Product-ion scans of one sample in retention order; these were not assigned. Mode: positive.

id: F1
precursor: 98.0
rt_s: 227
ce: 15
Mz: [82.3,94.5]
rel: [59.3,100.0]

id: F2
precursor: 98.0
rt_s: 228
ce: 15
Mz: [67.6,84.3]
rel: [50.0,100.0]

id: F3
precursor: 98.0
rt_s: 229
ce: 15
Mz: [62.4,64.3,82.0]
rel: [100.0,100.0,94.5]

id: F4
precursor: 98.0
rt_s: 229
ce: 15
Mz: [64.1,67.7]
rel: [75.8,100.0]

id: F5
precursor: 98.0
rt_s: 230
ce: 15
Mz: [60.2,65.8,73.2,87.2,88.4]
rel: [100.0,29.5,26.8,40.6,33.9]

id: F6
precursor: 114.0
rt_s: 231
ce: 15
Mz: [68.2,89.2,103.2,110.2]
rel: [39.3,100.0,50.0,73.7]

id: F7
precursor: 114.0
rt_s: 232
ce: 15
Mz: [61.2,63.4,92.9,96.5]
rel: [85.6,100.0,53.1,76.8]

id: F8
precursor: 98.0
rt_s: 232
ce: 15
Mz: [63.0]
rel: [100.0]

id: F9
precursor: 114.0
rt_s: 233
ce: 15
Mz: [72.9,107.3]
rel: [100.0,54.5]

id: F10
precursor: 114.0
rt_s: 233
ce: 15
Mz: [60.5,70.6,94.5,110.5]
rel: [100.0,89.8,87.0,65.2]

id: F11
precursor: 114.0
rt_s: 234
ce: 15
Mz: [77.7,78.1,114.0]
rel: [83.3,100.0,88.9]

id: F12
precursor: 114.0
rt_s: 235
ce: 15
Mz: [75.4,106.4,112.2]
rel: [78.7,31.2,100.0]

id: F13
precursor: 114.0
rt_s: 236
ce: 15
Mz: [62.8,67.2,86.7,88.5,95.2]
rel: [80.1,51.5,100.0,91.1,54.3]

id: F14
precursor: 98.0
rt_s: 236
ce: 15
Mz: [81.7]
rel: [100.0]

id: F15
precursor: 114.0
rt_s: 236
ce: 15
Mz: [72.9]
rel: [100.0]

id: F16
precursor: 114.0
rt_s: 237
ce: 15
Mz: [64.2,95.3,104.3]
rel: [100.0,96.0,28.0]

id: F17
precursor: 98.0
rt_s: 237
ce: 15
Mz: [58.7,64.8,67.2,84.6]
rel: [54.5,100.0,63.6,72.7]

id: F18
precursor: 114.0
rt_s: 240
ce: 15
Mz: [50.3,58.6,84.9,91.7,105.3]
rel: [55.0,92.5,100.0,47.5,82.5]

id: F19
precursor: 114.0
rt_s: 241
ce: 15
Mz: [50.7,53.8]
rel: [55.6,100.0]

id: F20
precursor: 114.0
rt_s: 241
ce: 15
Mz: [92.3,110.2]
rel: [41.3,100.0]

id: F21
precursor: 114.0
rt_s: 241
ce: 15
Mz: [50.4,57.5,95.8,103.6]
rel: [100.0,67.6,45.3,45.9]

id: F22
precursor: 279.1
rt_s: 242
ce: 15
Mz: [129.1,134.0,134.1,135.8,141.1,148.0,171.0,173.0,180.0,181.2,188.2,196.8,201.0,201.1,201.4,202.0,208.1,213.9,218.9,245.0,279.1,279.1]
rel: [14.1,14.5,5.3,9.0,5.5,5.6,3.6,16.8,3.9,3.9,7.5,4.7,100.0,3.9,9.6,6.0,4.9,5.5,4.7,3.8,42.2,20.1]

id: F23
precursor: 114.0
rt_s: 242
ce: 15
Mz: [57.9]
rel: [100.0]

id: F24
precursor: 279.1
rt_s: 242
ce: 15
Mz: [102.0,123.0,128.9,131.9,149.2,153.1,154.1,155.1,165.9,171.0,171.0,172.0,172.9,174.9,178.9,198.9,200.6,201.0,202.0,236.6,279.1,279.1]
rel: [6.0,4.1,5.1,6.6,10.7,4.4,4.5,4.1,6.0,7.5,7.4,6.6,12.2,13.7,5.3,5.6,4.9,100.0,8.3,6.8,89.8,5.3]

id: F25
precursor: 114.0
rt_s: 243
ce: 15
Mz: [60.3,70.4,70.5,81.7,82.4,98.0]
rel: [100.0,72.4,72.4,54.4,72.4,72.4]

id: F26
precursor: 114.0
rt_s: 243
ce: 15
Mz: [103.7,110.2]
rel: [100.0,53.9]

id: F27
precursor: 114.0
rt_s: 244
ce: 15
Mz: [57.2,78.6,95.0]
rel: [65.2,65.2,100.0]

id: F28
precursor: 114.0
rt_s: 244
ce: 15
Mz: [87.1]
rel: [100.0]

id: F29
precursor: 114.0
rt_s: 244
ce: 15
Mz: [52.1,61.0,79.0,97.6,98.4,104.8,112.0]
rel: [42.1,40.6,100.0,43.2,78.4,37.8,45.9]

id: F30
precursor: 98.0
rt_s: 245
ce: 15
Mz: [51.1,52.0,54.0,59.8,80.4,89.6]
rel: [100.0,15.9,23.9,20.4,63.6,29.5]

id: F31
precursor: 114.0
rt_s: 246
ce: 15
Mz: [54.3,55.3,57.9,61.0,65.6,68.0,72.9,82.7,86.9,101.8,106.6]
rel: [58.6,31.0,34.5,60.4,25.9,100.0,65.5,41.4,50.0,25.9,70.7]

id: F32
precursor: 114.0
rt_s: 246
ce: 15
Mz: [110.0,114.0]
rel: [93.3,100.0]

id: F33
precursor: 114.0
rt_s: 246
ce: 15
Mz: [52.3,91.9]
rel: [93.7,100.0]

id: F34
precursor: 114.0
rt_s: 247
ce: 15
Mz: [52.2,71.2,73.5,87.3,89.0,89.7,95.3]
rel: [100.0,32.6,21.3,51.7,34.8,32.6,30.3]

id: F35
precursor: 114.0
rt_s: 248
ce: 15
Mz: [59.6]
rel: [100.0]

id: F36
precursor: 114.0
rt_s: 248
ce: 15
Mz: [53.6,57.9,74.7,79.1,81.2,81.6,86.1,92.0,107.5]
rel: [100.0,97.3,54.1,89.2,48.7,46.0,59.5,48.0,100.0]

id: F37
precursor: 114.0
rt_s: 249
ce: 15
Mz: [61.2,83.5,91.5,110.7,112.3,114.0]
rel: [30.4,39.1,73.9,37.0,100.0,64.9]

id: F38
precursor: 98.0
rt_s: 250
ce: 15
Mz: [53.1,81.0]
rel: [37.5,100.0]

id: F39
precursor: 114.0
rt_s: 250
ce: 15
Mz: [52.9,56.0,63.2]
rel: [70.8,100.0,31.2]

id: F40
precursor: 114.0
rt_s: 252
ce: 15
Mz: [64.2,67.3,69.6,86.3,95.2,108.2]
rel: [46.9,100.0,62.5,100.0,46.9,81.2]

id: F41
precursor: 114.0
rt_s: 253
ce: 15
Mz: [58.1,71.1,79.5,90.4,92.9,99.0]
rel: [57.6,45.5,51.6,100.0,96.5,88.0]

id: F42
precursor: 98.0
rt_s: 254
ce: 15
Mz: [51.5,65.7,71.6,76.6,80.8,86.7]
rel: [100.0,53.1,34.7,28.6,32.6,32.6]

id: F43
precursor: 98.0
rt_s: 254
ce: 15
Mz: [70.6]
rel: [100.0]

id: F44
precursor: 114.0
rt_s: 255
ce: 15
Mz: [73.2,73.8,76.1,85.3]
rel: [79.0,79.0,100.0,73.7]

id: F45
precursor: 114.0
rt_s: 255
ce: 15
Mz: [61.8,62.5,76.1,88.5,99.6,102.9]
rel: [31.9,29.8,100.0,97.9,51.1,89.4]

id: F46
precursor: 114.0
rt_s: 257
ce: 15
Mz: [52.1,60.6,69.2]
rel: [73.9,100.0,72.1]

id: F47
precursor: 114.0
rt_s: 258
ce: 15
Mz: [63.1,92.7,111.6,113.9]
rel: [100.0,40.0,47.3,25.5]

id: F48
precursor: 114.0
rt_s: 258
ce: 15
Mz: [54.1]
rel: [100.0]

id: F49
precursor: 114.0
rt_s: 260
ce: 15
Mz: [63.2,69.5,73.1,98.1]
rel: [100.0,80.5,73.1,92.7]

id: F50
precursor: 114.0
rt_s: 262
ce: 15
Mz: [51.1,57.1,72.9,73.0,89.1,102.6,106.6]
rel: [96.5,100.0,62.1,78.1,79.3,48.3,68.9]

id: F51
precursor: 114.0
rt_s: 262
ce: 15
Mz: [65.9]
rel: [100.0]

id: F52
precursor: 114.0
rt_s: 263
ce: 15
Mz: [57.7,61.9,68.6,89.5,105.2,111.3]
rel: [100.0,25.6,63.8,25.9,31.0,36.2]

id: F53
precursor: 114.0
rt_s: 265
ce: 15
Mz: [50.9]
rel: [100.0]

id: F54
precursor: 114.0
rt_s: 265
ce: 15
Mz: [104.9,112.3]
rel: [100.0,54.5]

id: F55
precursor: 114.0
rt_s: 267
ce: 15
Mz: [64.5,85.0,85.1,88.4,89.3,109.5]
rel: [100.0,54.0,76.0,57.9,83.1,50.6]

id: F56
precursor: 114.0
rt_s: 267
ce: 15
Mz: [86.6]
rel: [100.0]

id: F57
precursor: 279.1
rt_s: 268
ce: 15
Mz: [68.3,72.6,91.2,123.0,141.1,149.5,170.0,171.0,173.0,176.9,183.0,199.7,199.9,201.0,202.0,207.7,216.5,232.0,237.5,261.3,274.9,279.1]
rel: [5.8,6.6,6.2,11.1,4.7,5.1,4.3,6.0,8.3,4.3,10.6,6.6,4.2,100.0,11.5,7.2,5.5,5.5,5.7,9.6,9.8,52.1]

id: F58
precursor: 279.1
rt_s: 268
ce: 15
Mz: [84.1,120.9,128.1,129.1,129.9,133.0,149.9,150.4,157.9,170.0,173.0,175.2,184.0,201.0,202.0,211.9,242.8,246.2,247.1,250.1,279.1,279.1]
rel: [3.9,4.3,9.6,3.7,3.9,5.5,4.1,7.2,4.9,6.2,4.3,4.3,7.6,100.0,9.6,4.9,4.5,8.4,6.2,11.9,17.2,47.4]

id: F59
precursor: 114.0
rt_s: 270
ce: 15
Mz: [71.4,76.0]
rel: [100.0,53.1]

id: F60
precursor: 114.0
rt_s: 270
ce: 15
Mz: [67.7]
rel: [100.0]

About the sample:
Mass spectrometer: Waters SYNAPT G2-S
